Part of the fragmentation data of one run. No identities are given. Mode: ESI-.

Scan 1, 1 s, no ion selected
[522.4, 100]

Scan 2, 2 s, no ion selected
[494.3, 100]

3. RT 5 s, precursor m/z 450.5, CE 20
[115.0, 12]|[193.0, 37]
[205.0, 15]|[213.1, 15]
[217.0, 22]|[247.0, 20]
[279.0, 15]|[299.0, 31]
[301.0, 22]|[307.0, 76]
[309.0, 22]|[311.0, 20]
[319.0, 25]|[323.0, 31]
[325.0, 16]|[327.0, 82]
[329.2, 15]|[333.1, 15]
[342.9, 25]|[345.0, 37]
[347.0, 44]|[349.0, 14]
[350.9, 55]|[360.9, 16]
[367.0, 47]|[369.0, 13]
[371.0, 60]|[384.9, 15]
[386.9, 21]|[390.9, 69]
[402.9, 23]|[407.0, 18]
[410.9, 80]|[414.8, 67]
[430.9, 100]|[432.8, 25]

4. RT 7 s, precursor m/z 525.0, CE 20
[109.0, 13]|[113.0, 6]
[149.0, 9]|[301.0, 7]
[313.9, 7]|[323.0, 12]
[326.9, 8]|[333.0, 28]
[340.9, 19]|[347.0, 6]
[352.9, 24]|[355.0, 8]
[357.0, 8]|[359.1, 7]
[361.0, 40]|[371.0, 10]
[373.1, 17]|[376.9, 12]
[377.1, 6]|[384.9, 8]
[399.0, 21]|[400.9, 11]
[403.1, 7]|[417.0, 12]
[418.9, 10]|[424.9, 22]
[441.0, 10]|[445.0, 19]
[447.0, 8]|[457.0, 7]
[464.9, 18]|[485.0, 32]
[504.9, 48]|[506.9, 11]
[524.9, 100]|[525.4, 12]

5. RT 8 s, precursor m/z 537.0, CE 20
[193.1, 10]|[252.9, 9]
[299.0, 8]|[301.0, 23]
[305.0, 19]|[309.0, 16]
[313.0, 8]|[315.1, 26]
[321.1, 20]|[325.0, 18]
[331.0, 15]|[333.0, 12]
[343.0, 22]|[344.9, 26]
[349.0, 25]|[350.9, 8]
[353.0, 56]|[361.1, 10]
[367.0, 8]|[368.9, 14]
[373.0, 62]|[377.0, 8]
[383.0, 9]|[388.9, 19]
[393.0, 29]|[413.0, 19]
[431.0, 14]|[433.1, 19]
[436.9, 20]|[456.9, 12]
[473.0, 11]|[476.9, 40]
[496.9, 23]|[500.8, 9]
[517.0, 58]|[536.9, 100]

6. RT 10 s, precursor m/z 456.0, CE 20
[131.2, 4]|[135.0, 9]
[157.0, 9]|[159.0, 9]
[171.0, 6]|[172.1, 12]
[179.1, 8]|[181.1, 6]
[203.1, 4]|[216.1, 6]
[241.0, 5]|[301.0, 6]
[302.1, 13]|[304.0, 7]
[312.0, 38]|[325.9, 10]
[327.9, 11]|[330.1, 13]
[332.0, 13]|[336.0, 4]
[347.9, 17]|[350.0, 7]
[352.0, 5]|[352.9, 7]
[356.1, 12]|[372.0, 8]
[375.9, 18]|[391.9, 8]
[395.9, 24]|[411.9, 7]
[415.9, 22]|[436.0, 33]
[437.6, 8]|[437.9, 22]
[455.9, 100]|[456.4, 5]

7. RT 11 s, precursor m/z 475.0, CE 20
[170.9, 6]|[197.0, 5]
[199.0, 8]|[214.1, 18]
[235.1, 8]|[251.1, 5]
[291.0, 6]|[301.0, 8]
[303.0, 9]|[304.9, 5]
[307.0, 7]|[311.0, 27]
[323.0, 10]|[328.9, 5]
[331.0, 18]|[333.0, 11]
[335.0, 6]|[343.0, 13]
[347.0, 7]|[351.0, 26]
[352.9, 7]|[354.9, 17]
[367.0, 12]|[371.0, 14]
[376.9, 11]|[383.0, 7]
[388.9, 6]|[395.0, 12]
[406.9, 15]|[414.9, 41]
[428.9, 21]|[434.9, 23]
[454.9, 33]|[455.4, 6]
[456.7, 6]|[475.0, 100]

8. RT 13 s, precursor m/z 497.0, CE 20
[175.0, 8]|[217.1, 7]
[263.0, 6]|[303.1, 7]
[305.0, 16]|[307.0, 11]
[309.0, 8]|[313.1, 27]
[323.0, 16]|[325.0, 10]
[327.0, 8]|[329.0, 8]
[333.0, 39]|[335.0, 9]
[349.0, 9]|[353.0, 21]
[357.0, 7]|[367.0, 9]
[368.9, 6]|[371.0, 8]
[373.0, 33]|[377.0, 17]
[388.9, 14]|[391.0, 14]
[393.0, 9]|[394.9, 7]
[397.0, 19]|[411.0, 10]
[413.0, 7]|[416.9, 27]
[429.0, 8]|[437.0, 32]
[456.9, 26]|[476.9, 27]
[478.9, 17]|[496.9, 100]

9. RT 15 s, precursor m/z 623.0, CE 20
[305.0, 27]|[313.0, 27]
[323.1, 18]|[326.9, 27]
[337.0, 19]|[345.0, 17]
[353.0, 23]|[355.0, 23]
[359.0, 15]|[369.0, 18]
[371.0, 39]|[374.9, 14]
[377.1, 15]|[379.0, 28]
[382.9, 18]|[395.0, 15]
[396.9, 23]|[399.0, 19]
[411.1, 18]|[413.1, 18]
[419.0, 48]|[430.9, 30]
[434.9, 20]|[438.9, 27]
[448.9, 46]|[458.9, 30]
[460.9, 26]|[462.9, 17]
[478.9, 24]|[502.9, 29]
[522.9, 20]|[543.0, 19]
[562.9, 38]|[582.9, 37]
[602.9, 42]|[622.9, 100]

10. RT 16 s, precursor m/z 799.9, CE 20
[306.9, 25]|[317.0, 17]
[327.0, 58]|[340.9, 21]
[363.1, 12]|[387.0, 29]
[407.0, 75]|[432.9, 12]
[440.9, 8]|[446.8, 12]
[451.9, 8]|[455.9, 25]
[460.9, 58]|[462.0, 8]
[467.9, 25]|[468.9, 8]
[482.9, 50]|[485.0, 42]
[488.0, 62]|[503.8, 96]
[512.1, 62]|[531.9, 67]
[535.9, 33]|[545.9, 50]
[551.9, 100]|[560.0, 38]
[570.0, 33]|[575.9, 12]
[587.9, 29]|[589.9, 25]
[591.9, 8]|[595.9, 17]
[636.0, 67]|[655.8, 29]
[759.8, 54]|[800.0, 71]

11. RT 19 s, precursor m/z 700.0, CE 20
[298.0, 15]|[306.1, 22]
[319.1, 13]|[329.9, 14]
[336.0, 13]|[340.9, 17]
[343.1, 32]|[361.0, 18]
[379.9, 21]|[381.0, 17]
[386.0, 16]|[392.0, 16]
[392.9, 13]|[417.9, 30]
[429.9, 16]|[435.9, 15]
[443.9, 26]|[447.0, 54]
[452.0, 15]|[455.9, 26]
[476.0, 21]|[495.9, 31]
[510.0, 32]|[512.0, 22]
[513.8, 17]|[515.9, 18]
[520.0, 20]|[548.9, 15]
[560.2, 29]|[566.1, 19]
[635.8, 15]|[640.0, 22]
[650.2, 32]|[679.9, 32]
[681.9, 14]|[699.9, 100]

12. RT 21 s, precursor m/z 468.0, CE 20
[129.0, 8]|[149.0, 7]
[169.1, 6]|[171.0, 8]
[172.1, 24]|[187.0, 9]
[201.1, 7]|[215.2, 7]
[231.0, 55]|[254.1, 8]
[292.0, 10]|[304.0, 13]
[304.5, 17]|[316.1, 15]
[322.0, 13]|[324.0, 15]
[334.0, 6]|[338.0, 10]
[340.0, 14]|[341.0, 7]
[342.0, 12]|[344.0, 16]
[350.0, 6]|[353.9, 8]
[360.0, 6]|[368.0, 31]
[369.8, 19]|[371.9, 31]
[388.0, 19]|[399.8, 22]
[408.0, 34]|[427.9, 27]
[440.0, 12]|[447.9, 28]
[449.8, 13]|[468.0, 100]

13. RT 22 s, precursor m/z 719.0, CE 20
[299.1, 15]|[320.9, 16]
[327.0, 19]|[351.0, 15]
[387.0, 25]|[391.1, 17]
[395.0, 13]|[408.9, 14]
[425.1, 14]|[428.9, 24]
[430.9, 28]|[434.9, 16]
[450.9, 22]|[459.0, 17]
[464.9, 23]|[470.9, 14]
[474.9, 15]|[483.0, 14]
[490.8, 30]|[494.9, 30]
[499.0, 12]|[509.0, 22]
[515.0, 31]|[517.0, 13]
[531.0, 15]|[534.9, 19]
[554.9, 27]|[574.9, 14]
[589.0, 14]|[618.9, 14]
[638.9, 24]|[658.9, 40]
[698.8, 22]|[700.9, 25]
[701.0, 16]|[718.9, 100]

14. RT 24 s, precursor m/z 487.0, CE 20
[299.0, 10]|[301.2, 28]
[303.0, 28]|[309.0, 7]
[311.0, 13]|[315.0, 8]
[316.9, 15]|[319.0, 7]
[323.0, 63]|[335.0, 12]
[337.0, 12]|[338.9, 12]
[340.9, 8]|[343.0, 50]
[345.0, 14]|[347.2, 7]
[354.9, 18]|[359.0, 13]
[362.9, 27]|[367.1, 7]
[372.9, 9]|[377.0, 15]
[378.9, 15]|[381.0, 8]
[383.0, 15]|[386.9, 12]
[388.9, 15]|[401.0, 10]
[406.9, 17]|[409.0, 8]
[423.0, 26]|[426.9, 8]
[427.0, 10]|[446.9, 32]
[466.9, 42]|[487.0, 100]

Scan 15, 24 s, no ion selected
[493.4, 50]|[530.0, 100]

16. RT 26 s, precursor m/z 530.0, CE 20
[148.1, 12]|[155.0, 9]
[232.0, 9]|[297.0, 9]
[302.0, 10]|[305.0, 7]
[306.0, 16]|[316.9, 14]
[318.0, 19]|[324.0, 15]
[329.9, 12]|[338.0, 11]
[343.1, 9]|[345.9, 10]
[356.9, 31]|[364.0, 7]
[365.9, 11]|[381.9, 24]
[386.0, 9]|[400.1, 14]
[403.9, 14]|[405.9, 16]
[410.0, 11]|[411.7, 13]
[412.7, 9]|[426.0, 9]
[430.0, 16]|[437.9, 10]
[442.0, 8]|[449.9, 10]
[462.0, 18]|[469.9, 19]
[471.9, 8]|[486.0, 9]
[509.9, 19]|[529.9, 100]

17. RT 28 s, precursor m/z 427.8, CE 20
[133.0, 21]|[143.0, 31]
[153.0, 37]|[159.1, 15]
[163.0, 11]|[169.0, 30]
[171.0, 34]|[191.0, 30]
[198.1, 7]|[207.1, 10]
[212.1, 10]|[213.0, 14]
[218.9, 14]|[227.1, 7]
[235.0, 9]|[255.0, 22]
[262.1, 8]|[296.1, 9]
[299.4, 9]|[304.1, 9]
[308.1, 12]|[320.0, 23]
[323.0, 8]|[328.0, 13]
[340.0, 19]|[342.0, 8]
[344.0, 25]|[348.0, 41]
[355.8, 10]|[363.9, 14]
[368.0, 25]|[381.8, 15]
[388.0, 19]|[400.0, 10]
[407.9, 53]|[427.9, 100]

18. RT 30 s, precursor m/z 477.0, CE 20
[271.0, 7]|[303.0, 35]
[307.0, 7]|[309.1, 11]
[313.0, 45]|[317.0, 18]
[319.1, 12]|[321.0, 9]
[325.0, 20]|[329.0, 29]
[333.0, 31]|[335.0, 11]
[337.0, 7]|[345.0, 17]
[349.0, 11]|[350.9, 12]
[351.1, 12]|[353.0, 9]
[357.0, 13]|[357.2, 14]
[371.1, 29]|[372.9, 14]
[374.9, 10]|[377.0, 22]
[388.9, 8]|[391.1, 9]
[392.9, 10]|[396.9, 32]
[412.8, 46]|[416.9, 36]
[433.0, 9]|[436.9, 20]
[439.0, 8]|[456.9, 77]
[459.0, 19]|[476.9, 100]

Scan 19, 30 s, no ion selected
[413.4, 100]

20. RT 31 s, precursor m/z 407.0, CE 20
[163.0, 2]|[171.0, 3]
[175.2, 5]|[215.0, 4]
[217.0, 3]|[219.0, 3]
[274.9, 33]|[275.2, 3]
[281.0, 2]|[283.0, 3]
[287.0, 4]|[292.9, 59]
[293.2, 3]|[299.0, 8]
[303.0, 7]|[307.0, 6]
[310.9, 35]|[316.9, 6]
[318.9, 5]|[323.0, 7]
[323.9, 3]|[327.0, 19]
[339.0, 6]|[341.0, 4]
[342.9, 2]|[346.9, 14]
[347.2, 4]|[358.9, 4]
[367.0, 20]|[368.9, 3]
[370.8, 17]|[379.0, 3]
[387.0, 27]|[388.9, 23]
[389.3, 6]|[406.9, 100]

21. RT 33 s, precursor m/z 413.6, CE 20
[159.0, 54]|[172.2, 17]
[241.0, 5]|[270.0, 6]
[310.0, 5]|[323.9, 15]
[346.0, 6]|[350.0, 8]
[353.9, 13]|[373.9, 8]
[394.0, 11]|[395.9, 16]
[396.1, 15]|[413.8, 100]

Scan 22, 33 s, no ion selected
[613.3, 100]

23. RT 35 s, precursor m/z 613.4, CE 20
[303.1, 35]|[305.0, 19]
[317.0, 100]|[321.2, 33]
[325.3, 38]|[333.0, 25]
[339.1, 29]|[342.9, 25]
[356.9, 19]|[359.1, 51]
[360.1, 35]|[362.9, 38]
[364.0, 21]|[367.1, 19]
[369.0, 44]|[370.9, 60]
[389.0, 56]|[402.9, 27]
[405.0, 46]|[408.9, 46]
[410.0, 24]|[419.0, 19]
[425.0, 32]|[428.9, 84]
[429.8, 19]|[431.1, 24]
[437.0, 33]|[447.0, 22]
[448.9, 38]|[468.9, 24]
[470.8, 37]|[493.0, 22]
[507.0, 33]|[528.9, 25]
[552.9, 43]|[593.0, 54]

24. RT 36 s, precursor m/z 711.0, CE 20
[311.1, 12]|[319.0, 13]
[325.0, 15]|[329.2, 15]
[339.1, 11]|[351.0, 11]
[352.9, 12]|[359.0, 15]
[369.0, 11]|[372.9, 24]
[385.0, 12]|[391.0, 17]
[393.2, 12]|[404.9, 23]
[406.9, 20]|[411.0, 25]
[413.0, 11]|[423.0, 24]
[426.9, 23]|[436.9, 16]
[441.1, 39]|[447.0, 13]
[466.9, 20]|[483.0, 15]
[485.0, 13]|[486.9, 24]
[506.9, 20]|[526.9, 39]
[529.0, 17]|[542.9, 12]
[549.1, 14]|[566.8, 38]
[590.9, 16]|[614.7, 17]
[692.9, 30]|[710.9, 100]

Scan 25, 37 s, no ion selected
[443.5, 40]|[549.2, 100]

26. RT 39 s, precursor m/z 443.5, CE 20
[137.0, 7]|[172.1, 12]
[187.0, 17]|[226.9, 6]
[252.9, 12]|[275.9, 9]
[276.1, 8]|[291.0, 7]
[293.9, 10]|[298.9, 15]
[301.0, 10]|[308.1, 28]
[319.0, 16]|[320.0, 13]
[334.9, 38]|[338.1, 11]
[340.0, 9]|[342.0, 7]
[343.1, 13]|[344.1, 13]
[346.0, 7]|[353.9, 100]
[363.0, 9]|[364.0, 17]
[374.9, 7]|[380.0, 10]
[382.9, 17]|[384.0, 10]
[399.9, 9]|[403.0, 46]
[403.9, 12]|[416.0, 12]
[422.9, 22]|[423.9, 37]
[425.7, 7]|[426.1, 17]

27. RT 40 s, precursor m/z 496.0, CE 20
[153.1, 8]|[193.0, 10]
[199.0, 27]|[219.0, 35]
[239.0, 17]|[259.0, 9]
[304.1, 15]|[305.9, 8]
[308.0, 13]|[318.1, 9]
[320.0, 8]|[322.0, 10]
[323.0, 7]|[324.2, 13]
[330.9, 7]|[332.0, 42]
[333.0, 9]|[336.0, 9]
[342.1, 12]|[350.0, 9]
[352.0, 18]|[353.0, 7]
[354.0, 9]|[356.1, 8]
[363.9, 9]|[370.2, 8]
[372.0, 32]|[376.0, 19]
[389.9, 8]|[392.0, 9]
[416.0, 23]|[435.9, 22]
[455.9, 33]|[475.9, 20]
[477.9, 9]|[495.9, 100]

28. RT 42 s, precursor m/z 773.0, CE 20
[307.0, 31]|[309.0, 33]
[331.0, 45]|[355.0, 34]
[395.0, 40]|[416.9, 40]
[425.0, 41]|[457.0, 38]
[464.9, 70]|[467.0, 38]
[481.0, 31]|[482.9, 33]
[489.1, 32]|[498.9, 49]
[502.9, 53]|[506.9, 33]
[509.0, 60]|[520.9, 35]
[524.9, 31]|[528.9, 46]
[536.8, 29]|[544.9, 68]
[560.9, 43]|[569.0, 62]
[584.9, 36]|[589.0, 47]
[608.9, 52]|[624.9, 31]
[653.0, 40]|[672.9, 36]
[675.0, 31]|[692.9, 72]
[732.9, 56]|[752.9, 96]
[754.8, 37]|[772.9, 100]

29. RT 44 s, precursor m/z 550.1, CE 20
[172.1, 9]|[243.1, 9]
[273.0, 15]|[293.0, 14]
[302.0, 8]|[313.0, 9]
[320.0, 9]|[326.0, 13]
[330.0, 8]|[346.0, 26]
[352.1, 8]|[357.0, 8]
[366.0, 16]|[376.9, 13]
[385.9, 32]|[389.9, 10]
[403.9, 17]|[405.9, 21]
[414.9, 11]|[415.9, 19]
[426.0, 16]|[429.9, 9]
[446.0, 8]|[450.0, 12]
[452.1, 11]|[469.9, 30]
[486.0, 8]|[490.0, 28]
[503.7, 18]|[509.9, 10]
[510.1, 15]|[512.0, 12]
[529.9, 58]|[531.6, 8]
[532.8, 24]|[549.9, 100]

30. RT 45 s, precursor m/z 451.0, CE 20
[142.9, 7]|[166.9, 6]
[193.0, 14]|[267.0, 7]
[287.0, 6]|[297.1, 13]
[299.0, 7]|[303.1, 5]
[305.0, 10]|[307.0, 51]
[308.9, 15]|[311.1, 5]
[317.1, 6]|[319.0, 10]
[323.0, 20]|[327.0, 41]
[331.0, 7]|[343.0, 10]
[345.0, 7]|[347.0, 19]
[349.0, 9]|[351.0, 14]
[353.0, 6]|[363.1, 6]
[367.0, 12]|[371.0, 19]
[378.9, 5]|[387.0, 10]
[389.0, 11]|[390.9, 29]
[400.8, 7]|[410.9, 37]
[414.8, 22]|[430.9, 37]
[432.9, 20]|[450.9, 100]

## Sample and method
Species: Mus musculus
MS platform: ABI Sciex 5500 QTrap
Sample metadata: time: embryonic day 18.5; method: precursor scan 283, negative mode, C18; genotype: Gpx4 knockout; material: embryonic eye lens; chromatography: Reversed phase; Thermo Accucore C18 (100 x 4.6mm, 2um)
Dataset: Deficiency in glutathione peroxidase 4 (GPX4) results in abnormal lens development and newborn cataract
